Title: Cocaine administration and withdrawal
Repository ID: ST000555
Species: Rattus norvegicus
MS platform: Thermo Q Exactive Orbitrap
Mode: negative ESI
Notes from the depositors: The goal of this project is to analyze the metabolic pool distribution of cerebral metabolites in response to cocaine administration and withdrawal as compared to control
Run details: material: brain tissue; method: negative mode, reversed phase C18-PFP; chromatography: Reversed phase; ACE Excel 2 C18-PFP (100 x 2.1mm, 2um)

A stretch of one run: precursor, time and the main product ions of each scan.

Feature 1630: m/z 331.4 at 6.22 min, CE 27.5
313.3 ... 100
314.3 ... 24
331.3 ... 5

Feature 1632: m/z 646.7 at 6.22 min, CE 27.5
237.3 ... 10
253.3 ... 3
261.2 ... 3
263.2 ... 20
264.4 ... 3
347.4 ... 12
348.4 ... 3
349.5 ... 2
364.4 ... 31
365.4 ... 54
366.4 ... 15
367.5 ... 7
390.4 ... 100
391.5 ... 33
392.5 ... 13
393.6 ... 4
406.4 ... 23
407.4 ... 5
408.5 ... 2
598.6 ... 22
599.8 ... 8
614.7 ... 34
615.6 ... 15
616.7 ... 96
617.7 ... 37
627.7 ... 71
628.6 ... 45
629.7 ... 16

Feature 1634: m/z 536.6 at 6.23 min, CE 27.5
181.0 ... 4
207.2 ... 17
208.2 ... 3
212.2 ... 2
225.1 ... 3
235.2 ... 3
242.2 ... 2
282.3 ... 3
283.3 ... 5
293.3 ... 14
294.4 ... 3
308.5 ... 6
310.3 ... 51
311.4 ... 70
312.4 ... 9
336.4 ... 100
337.5 ... 21
352.3 ... 24
353.4 ... 5
477.5 ... 2
488.5 ... 15
489.7 ... 5
504.6 ... 36
505.7 ... 16
506.6 ... 100
507.6 ... 34
518.5 ... 7
519.4 ... 3

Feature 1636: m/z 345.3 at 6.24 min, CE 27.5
313.3 ... 100
314.4 ... 22
327.4 ... 1
331.3 ... 5
332.2 ... 2

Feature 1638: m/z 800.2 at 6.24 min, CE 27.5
279.3 ... 3
281.3 ... 5
338.4 ... 4
464.6 ... 3
474.3 ... 12
475.4 ... 6
480.3 ... 4
489.3 ... 3
494.9 ... 4
500.2 ... 4
536.0 ... 11
553.6 ... 3
562.3 ... 21
579.6 ... 5
636.6 ... 8
666.5 ... 2
677.6 ... 6
708.6 ... 8
709.9 ... 3
716.3 ... 4
737.1 ... 3
738.4 ... 100
739.4 ... 3
740.5 ... 6
741.8 ... 3
755.8 ... 8
782.1 ... 4
782.8 ... 4

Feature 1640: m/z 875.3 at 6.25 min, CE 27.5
726.6 ... 66
727.7 ... 39
728.6 ... 14
741.6 ... 100
742.6 ... 61
743.8 ... 20
752.8 ... 9
753.6 ... 7
754.8 ... 3
797.7 ... 2
798.6 ... 3
811.7 ... 5
812.7 ... 4
813.7 ... 2

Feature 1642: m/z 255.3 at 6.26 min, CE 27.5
97.9 ... 3
108.9 ... 1
120.7 ... 2
123.0 ... 1
151.6 ... 6
153.5 ... 2
176.2 ... 2
179.0 ... 7
180.2 ... 1
182.1 ... 2
184.6 ... 9
186.1 ... 1
193.1 ... 10
193.9 ... 2
208.9 ... 3
210.0 ... 20
211.0 ... 16
212.3 ... 6
223.1 ... 6
225.2 ... 6
226.2 ... 2
227.3 ... 4
228.2 ... 3
234.0 ... 2
237.2 ... 23
238.2 ... 4
238.9 ... 6
255.1 ... 100

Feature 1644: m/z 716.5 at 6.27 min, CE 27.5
255.3 ... 33
256.2 ... 3
281.2 ... 100
282.3 ... 7
434.2 ... 1
452.3 ... 18
453.4 ... 2
478.4 ... 3
627.6 ... 2

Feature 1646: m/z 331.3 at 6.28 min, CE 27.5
225.0 ... 3
313.3 ... 100
314.4 ... 24
331.3 ... 6

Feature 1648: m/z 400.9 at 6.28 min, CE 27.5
294.8 ... 93
296.1 ... 4
400.9 ... 100

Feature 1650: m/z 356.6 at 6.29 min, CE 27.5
189.1 ... 5
211.1 ... 4
253.0 ... 2
262.1 ... 1
278.1 ... 2
288.2 ... 3
294.8 ... 100
310.9 ... 23
312.4 ... 73
313.2 ... 6
324.9 ... 6
331.0 ... 2
333.8 ... 7
334.7 ... 7
337.1 ... 2
338.2 ... 4
340.3 ... 2
341.2 ... 5

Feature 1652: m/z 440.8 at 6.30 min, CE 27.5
334.9 ... 8
370.9 ... 1
378.3 ... 11
378.9 ... 15
397.0 ... 4
400.9 ... 100
401.9 ... 3
418.0 ... 2
430.8 ... 2

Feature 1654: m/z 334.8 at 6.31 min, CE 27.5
294.8 ... 100
296.0 ... 2

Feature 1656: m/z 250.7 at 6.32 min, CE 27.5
128.1 ... 1
133.1 ... 1
137.0 ... 1
138.1 ... 1
150.7 ... 2
171.0 ... 2
179.0 ... 13
187.2 ... 2
189.1 ... 20
193.4 ... 3
203.2 ... 2
205.3 ... 7
205.9 ... 3
206.7 ... 100
209.1 ... 1
210.1 ... 1
215.0 ... 1
217.0 ... 2
218.0 ... 3
220.1 ... 8
221.1 ... 1
233.1 ... 5
235.2 ... 11
235.9 ... 3

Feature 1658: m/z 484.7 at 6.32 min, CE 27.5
379.3 ... 1
379.9 ... 1
401.0 ... 13
401.9 ... 2
416.9 ... 3
439.9 ... 2
440.9 ... 100
442.0 ... 1
453.4 ... 3
458.9 ... 2
462.5 ... 1
463.6 ... 3
466.1 ... 1

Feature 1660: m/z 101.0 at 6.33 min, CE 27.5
56.9 ... 21
101.0 ... 100

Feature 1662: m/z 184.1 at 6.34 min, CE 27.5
68.9 ... 5
73.1 ... 3
76.8 ... 3
87.0 ... 2
88.9 ... 35
93.2 ... 1
97.1 ... 3
101.0 ... 8
108.9 ... 13
111.3 ... 1
114.0 ... 2
117.0 ... 3
119.1 ... 2
121.1 ... 5
122.9 ... 4
125.1 ... 2
126.2 ... 2
137.0 ... 5
138.9 ... 100
140.0 ... 14
141.1 ... 17
142.2 ... 2
152.9 ... 2
155.0 ... 7
165.0 ... 32
166.0 ... 8
169.5 ... 1
173.1 ... 1

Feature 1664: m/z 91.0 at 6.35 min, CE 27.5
59.0 ... 4
70.9 ... 7
89.0 ... 4
90.9 ... 100

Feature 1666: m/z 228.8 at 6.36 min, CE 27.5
96.9 ... 2
98.1 ... 1
137.3 ... 1
138.1 ... 2
149.1 ... 1
154.2 ... 1
155.1 ... 1
167.0 ... 3
168.2 ... 1
183.2 ... 3
184.3 ... 14
185.0 ... 46
188.9 ... 100
190.0 ... 2
196.9 ... 4
199.2 ... 1
202.9 ... 5
211.0 ... 10

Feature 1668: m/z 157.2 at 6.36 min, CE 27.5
99.0 ... 2
111.0 ... 2
112.4 ... 1
113.1 ... 5
117.0 ... 1
124.9 ... 1
138.4 ... 2
139.1 ... 8
141.9 ... 1
157.0 ... 100

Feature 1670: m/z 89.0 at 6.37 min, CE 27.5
88.9 ... 100

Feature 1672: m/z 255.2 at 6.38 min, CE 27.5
167.1 ... 1
192.9 ... 3
193.8 ... 3
210.9 ... 8
219.9 ... 2
225.0 ... 1
233.0 ... 1
236.1 ... 14
236.9 ... 100
237.9 ... 6
255.2 ... 14

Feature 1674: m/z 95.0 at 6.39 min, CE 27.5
94.0 ... 9
95.0 ... 100

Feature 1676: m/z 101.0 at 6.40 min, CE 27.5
57.0 ... 11
100.9 ... 100

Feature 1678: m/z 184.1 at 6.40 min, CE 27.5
57.0 ... 8
59.0 ... 6
69.0 ... 19
73.0 ... 4
85.0 ... 6
87.0 ... 3
89.0 ... 69
90.9 ... 5
92.1 ... 4
92.9 ... 12
96.9 ... 3
100.7 ... 4
108.9 ... 11
113.0 ... 11
121.0 ... 8
122.0 ... 8
129.7 ... 3
135.1 ... 4
139.0 ... 100
139.9 ... 20
141.2 ... 18
151.1 ... 6
153.0 ... 11
156.5 ... 4
164.9 ... 54
166.0 ... 15
166.8 ... 10
184.3 ... 5

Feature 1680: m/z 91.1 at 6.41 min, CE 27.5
59.0 ... 5
71.0 ... 5
89.1 ... 5
90.9 ... 100

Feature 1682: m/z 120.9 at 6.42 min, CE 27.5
77.0 ... 4
120.9 ... 100

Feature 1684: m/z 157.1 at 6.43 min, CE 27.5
95.0 ... 1
100.9 ... 1
111.0 ... 1
113.0 ... 7
114.1 ... 1
119.9 ... 1
129.1 ... 1
134.0 ... 1
138.3 ... 1
139.0 ... 5
157.1 ... 100

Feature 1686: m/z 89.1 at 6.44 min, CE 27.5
88.0 ... 8
88.9 ... 100

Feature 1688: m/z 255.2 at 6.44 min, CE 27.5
112.9 ... 2
169.0 ... 1
211.1 ... 3
212.2 ... 2
235.8 ... 6
236.9 ... 100
237.9 ... 5
242.7 ... 3
245.0 ... 1
246.6 ... 2
254.8 ... 14

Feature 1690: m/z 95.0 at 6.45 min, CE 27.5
94.9 ... 100

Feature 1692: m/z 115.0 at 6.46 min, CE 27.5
59.0 ... 1
69.9 ... 1
71.0 ... 2
96.9 ... 1
114.9 ... 100

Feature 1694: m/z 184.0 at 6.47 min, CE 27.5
56.9 ... 11
68.8 ... 13
71.0 ... 14
89.0 ... 35
92.0 ... 6
93.1 ... 2
97.0 ... 7
99.2 ... 7
101.0 ... 21
109.0 ... 5
110.2 ... 7
111.1 ... 4
121.0 ... 4
122.8 ... 6
125.2 ... 6
137.0 ... 8
139.1 ... 53
140.2 ... 18
141.0 ... 12
142.2 ... 8
150.8 ... 7
153.1 ... 3
154.1 ... 4
155.1 ... 4
164.9 ... 100
165.9 ... 19
166.8 ... 4
169.0 ... 3

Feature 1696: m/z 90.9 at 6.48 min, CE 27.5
59.0 ... 4
70.8 ... 4
89.1 ... 2
90.9 ... 100

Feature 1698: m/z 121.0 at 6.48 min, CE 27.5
77.0 ... 3
106.9 ... 1
121.0 ... 100

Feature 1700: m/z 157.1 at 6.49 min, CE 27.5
86.9 ... 1
97.0 ... 1
99.0 ... 1
111.0 ... 1
112.4 ... 1
113.1 ... 8
115.2 ... 1
127.1 ... 1
136.8 ... 1
138.2 ... 2
139.0 ... 7
157.0 ... 100

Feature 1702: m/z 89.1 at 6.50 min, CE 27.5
88.9 ... 100

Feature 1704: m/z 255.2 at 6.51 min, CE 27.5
193.2 ... 3
194.9 ... 1
211.2 ... 2
236.0 ... 14
236.9 ... 100
238.1 ... 2
239.0 ... 1
246.0 ... 6
247.0 ... 3
255.1 ... 20

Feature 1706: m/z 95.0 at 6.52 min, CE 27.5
94.9 ... 100

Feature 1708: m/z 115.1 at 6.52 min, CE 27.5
71.0 ... 2
97.1 ... 2
97.9 ... 1
115.0 ... 100

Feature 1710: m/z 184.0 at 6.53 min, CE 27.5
69.1 ... 2
71.1 ... 2
88.9 ... 77
93.2 ... 2
94.7 ... 2
97.0 ... 3
101.0 ... 16
109.2 ... 12
113.0 ... 2
120.9 ... 5
126.1 ... 1
132.9 ... 1
137.3 ... 1
138.1 ... 3
139.1 ... 55
140.0 ... 7
141.0 ... 3
149.9 ... 4
151.1 ... 7
153.1 ... 17
154.3 ... 3
155.0 ... 2
156.1 ... 6
161.9 ... 9
165.0 ... 100
166.0 ... 16
167.2 ... 4

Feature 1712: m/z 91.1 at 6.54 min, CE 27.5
59.0 ... 3
70.9 ... 5
88.9 ... 3
90.9 ... 100

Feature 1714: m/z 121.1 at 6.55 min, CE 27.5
77.0 ... 4
93.0 ... 1
120.9 ... 100

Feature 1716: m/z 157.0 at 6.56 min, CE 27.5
58.9 ... 1
97.1 ... 1
99.1 ... 1
111.1 ... 1
112.1 ... 1
113.1 ... 7
129.0 ... 1
138.1 ... 4
139.1 ... 2
157.1 ... 100

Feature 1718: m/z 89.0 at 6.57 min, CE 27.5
87.9 ... 6
88.9 ... 100

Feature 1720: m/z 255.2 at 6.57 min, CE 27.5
121.0 ... 1
128.1 ... 1
129.2 ... 1
210.9 ... 1
213.0 ... 1
222.9 ... 2
226.9 ... 3
233.0 ... 2
236.8 ... 100
237.9 ... 4
245.7 ... 7
246.8 ... 5
254.9 ... 16
255.5 ... 1

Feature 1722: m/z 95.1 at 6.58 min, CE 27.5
77.0 ... 1
94.9 ... 100

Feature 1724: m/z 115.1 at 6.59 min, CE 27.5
71.0 ... 2
86.9 ... 1
97.0 ... 1
114.8 ... 100

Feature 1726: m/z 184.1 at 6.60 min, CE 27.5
57.1 ... 6
69.0 ... 4
72.8 ... 5
88.9 ... 51
91.9 ... 10
93.1 ... 3
95.1 ... 4
96.9 ... 7
101.1 ... 8
109.0 ... 15
111.1 ... 5
113.0 ... 8
121.0 ... 14
122.3 ... 5
123.1 ... 5
125.0 ... 5
125.9 ... 4
138.9 ... 68
140.1 ... 15
141.1 ... 17
153.3 ... 5
155.1 ... 3
156.2 ... 11
157.1 ... 11
164.9 ... 100
166.2 ... 12
167.1 ... 6
176.0 ... 19

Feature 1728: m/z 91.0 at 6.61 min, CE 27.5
59.0 ... 8
71.0 ... 8
88.9 ... 5
91.1 ... 100

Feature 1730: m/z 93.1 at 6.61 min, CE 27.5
92.1 ... 4
92.9 ... 100
